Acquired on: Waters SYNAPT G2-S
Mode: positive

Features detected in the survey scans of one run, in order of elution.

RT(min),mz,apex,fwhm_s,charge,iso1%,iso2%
1.05,224.053,7.7e2,15,-,-,-
1.05,226.106,6.9e2,28,-,-,-
1.05,309.178,6.2e2,32,-,-,-
1.05,245.077,5.1e2,32,-,-,-
1.11,303.071,3.0e3,15,-,-,-
1.11,229.033,2.8e3,20,-,-,-
1.11,327.078,2.4e3,12,-,-,-
1.11,247.049,2.3e3,15,-,-,-
1.11,213.124,1.9e3,28,-,-,-
1.11,354.129,1.8e3,15,-,-,-
1.11,124.992,1.7e3,20,-,-,-
1.11,256.093,1.5e3,24,-,-,-
1.11,197.006,1.4e3,25,-,-,-
1.11,230.139,1.3e3,20,-,-,-
1.11,376.111,1.0e3,20,-,-,-
1.11,378.139,9.2e2,20,-,-,-
1.11,283.165,9.2e2,15,-,-,-
1.11,245.063,7.3e2,33,-,-,-
1.11,168.981,7.2e2,32,-,-,-
1.11,148.062,6.6e2,17,-,-,-
1.11,232.986,6.5e2,40,-,-,-
1.11,206.046,6.2e2,20,-,-,-
1.11,164.988,5.8e2,32,-,-,-
1.19,121.065,2.7e3,20,-,-,-
1.19,199.022,2.6e3,24,-,-,-
1.19,222.074,2.5e3,12,-,-,-
1.19,240.085,2.4e3,25,-,-,-
1.19,112.051,2.3e3,20,-,-,-
1.19,353.084,1.9e3,20,-,-,-
1.19,246.038,1.8e3,15,-,-,-
1.19,188.054,1.6e3,15,-,-,-
1.19,205.054,1.5e3,17,-,-,-
1.19,119.016,1.4e3,21,-,-,-
1.19,287.099,1.3e3,57,-,-,-
1.19,251.103,1.2e3,28,-,-,-
1.19,215.972,9.6e2,28,-,-,-
1.19,197.960,8.2e2,25,-,-,-
1.19,397.110,7.7e2,24,-,-,-
1.19,208.063,6.9e2,28,-,-,-
1.19,242.101,6.7e2,32,-,-,-
